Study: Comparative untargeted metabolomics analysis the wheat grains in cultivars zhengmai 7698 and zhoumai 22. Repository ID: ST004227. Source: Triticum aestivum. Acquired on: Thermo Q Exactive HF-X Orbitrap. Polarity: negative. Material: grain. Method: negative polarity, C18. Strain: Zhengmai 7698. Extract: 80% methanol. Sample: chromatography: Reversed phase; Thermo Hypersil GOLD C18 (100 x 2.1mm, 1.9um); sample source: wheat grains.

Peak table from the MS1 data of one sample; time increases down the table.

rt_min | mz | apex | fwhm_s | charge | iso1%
6.66 | 361.1636 | 6.8e6 | 4 | 1 | 18
6.67 | 195.1386 | 3.8e6 | 4 | - | -
6.67 | 239.1289 | 2.9e6 | 4 | - | -
6.67 | 307.1165 | 1.5e6 | 3 | - | -
6.68 | 515.1861 | 1.4e6 | 4 | - | -
6.69 | 447.1985 | 2.3e6 | 5 | - | -
6.69 | 301.1212 | 1.6e6 | 4 | - | -
6.69 | 293.2125 | 1.4e6 | 12 | - | -
6.69 | 514.9950 | 1.1e6 | 27 | - | -
6.70 | 375.1791 | 8.2e6 | 5 | 1 | 22
6.70 | 369.2284 | 4.9e6 | 5 | - | -
6.70 | 329.1737 | 4.6e6 | 5 | - | -
6.70 | 443.1667 | 2.2e6 | 4 | - | -
6.70 | 437.2160 | 1.9e6 | 5 | - | -
6.70 | 223.1338 | 1.6e6 | 4 | - | -
6.70 | 511.1540 | 1.5e6 | 4 | - | -
6.72 | 210.0768 | 1.2e6 | 2 | - | -
6.73 | 343.2491 | 1.0e6 | 15 | - | -
6.74 | 459.2029 | 5.7e6 | 4 | 1 | 27
6.74 | 243.1602 | 4.1e6 | 5 | - | -
6.74 | 619.0210 | 1.3e6 | 32 | - | -
6.74 | 505.3174 | 1.0e6 | 4 | - | -
6.75 | 412.9669 | 7.4e6 | 4 | - | -
6.75 | 331.2493 | 4.0e6 | 4 | - | -
6.75 | 346.9753 | 1.9e6 | 5 | - | -
6.75 | 287.1867 | 1.8e6 | 4 | - | -
6.75 | 384.1667 | 1.3e6 | 3 | - | -
6.80 | 390.2402 | 2.7e6 | 4 | - | -
6.80 | 259.1916 | 1.2e6 | 5 | - | -
6.80 | 227.1652 | 1.2e6 | 5 | - | -
6.81 | 271.1918 | 1.0e6 | 4 | - | -
6.82 | 295.1916 | 2.3e6 | 5 | - | -
6.83 | 249.1497 | 2.0e6 | 5 | - | -
6.83 | 499.2916 | 1.2e6 | 5 | - | -
6.84 | 291.1605 | 2.3e6 | 4 | - | -
6.84 | 361.2865 | 1.6e6 | 4 | - | -
6.86 | 353.1139 | 2.5e6 | 4 | - | -
6.87 | 349.2155 | 1.3e6 | 4 | - | -
6.87 | 417.2031 | 1.2e6 | 3 | - | -
6.87 | 443.0834 | 1.0e6 | 3 | - | -
6.87 | 315.2543 | 1.6e6 | 8 | - | -
6.88 | 232.9841 | 2.2e6 | 5 | - | -
6.88 | 267.1603 | 1.4e6 | 5 | - | -
6.88 | 365.2336 | 1.2e6 | 4 | - | -
6.88 | 343.2127 | 1.2e6 | 4 | - | -
6.89 | 187.1334 | 1.5e6 | 4 | - | -
6.89 | 235.1339 | 1.1e6 | 4 | - | -
6.90 | 363.2181 | 1.0e6 | 4 | - | -
6.91 | 394.8910 | 1.8e6 | 64 | - | -
6.92 | 449.2138 | 8.2e6 | 4 | 1 | 22
6.92 | 585.1890 | 3.5e6 | 5 | 1 | 28
6.92 | 433.2810 | 2.0e6 | 4 | - | -
6.92 | 371.1972 | 1.5e6 | 4 | - | -
6.92 | 397.1909 | 1.1e6 | 4 | - | -
6.92 | 721.1643 | 1.1e6 | 4 | - | -
6.93 | 738.5091 | 7.3e6 | 98 | 1 | 44
6.93 | 517.2012 | 5.4e6 | 4 | 1 | 26
6.93 | 653.1767 | 1.8e6 | 5 | - | -
6.93 | 443.1965 | 1.6e6 | 4 | - | -
6.93 | 193.0867 | 1.2e6 | 5 | - | -
6.93 | 511.1843 | 1.1e6 | 4 | - | -
6.94 | 277.1422 | 1.9e6 | 4 | - | -
6.95 | 251.1653 | 1.5e6 | 5 | - | -
6.95 | 323.2230 | 1.2e6 | 7 | - | -
6.97 | 273.1474 | 1.0e6 | 4 | - | -
7.00 | 501.3072 | 3.0e6 | 5 | 1 | 24
7.00 | 341.2698 | 2.6e6 | 5 | 1 | 25
7.00 | 569.2948 | 1.4e6 | 5 | - | -
7.03 | 257.1759 | 1.9e6 | 4 | - | -
7.03 | 279.1578 | 1.4e6 | 4 | - | -
7.03 | 287.1218 | 1.0e6 | 4 | - | -
7.04 | 112.9877 | 1.6e6 | 3 | - | -
7.04 | 237.1166 | 1.1e6 | 4 | - | -
7.05 | 447.1983 | 1.6e6 | 8 | - | -
7.05 | 333.2052 | 1.4e6 | 4 | - | -
7.07 | 543.2969 | 6.2e6 | 5 | 1 | 38
7.07 | 396.9720 | 1.3e6 | 4 | - | -
7.07 | 487.3281 | 1.3e6 | 5 | - | -
7.07 | 271.1917 | 1.3e6 | 5 | - | -
7.07 | 395.2053 | 1.3e6 | 8 | - | -
7.08 | 462.9639 | 7.0e6 | 4 | 1 | 10
7.08 | 313.0788 | 3.5e6 | 5 | - | -
7.08 | 297.0472 | 1.8e6 | 5 | - | -
7.08 | 269.1313 | 1.5e6 | 5 | - | -
7.12 | 396.2427 | 2.9e6 | 4 | - | -
7.12 | 264.9906 | 2.4e6 | 5 | - | -
7.12 | 357.2649 | 2.0e6 | 5 | - | -
7.12 | 336.2215 | 1.7e6 | 4 | - | -
7.12 | 164.9265 | 1.5e6 | 134 | - | -
7.12 | 225.0074 | 1.5e6 | 6 | - | -
7.13 | 160.9760 | 8.2e6 | 78 | - | -
7.18 | 379.2105 | 6.7e6 | 6 | 1 | 21
7.18 | 515.1855 | 1.0e6 | 7 | - | -
7.19 | 367.1502 | 1.7e6 | 4 | - | -
7.19 | 806.4965 | 1.1e6 | 60 | - | -
7.19 | 345.1686 | 1.0e6 | 4 | - | -
7.20 | 288.0855 | 3.2e6 | 4 | 1 | 13
7.20 | 277.1809 | 2.3e6 | 4 | - | -
7.20 | 356.0730 | 2.0e6 | 4 | - | -
7.20 | 299.1630 | 1.3e6 | 4 | - | -
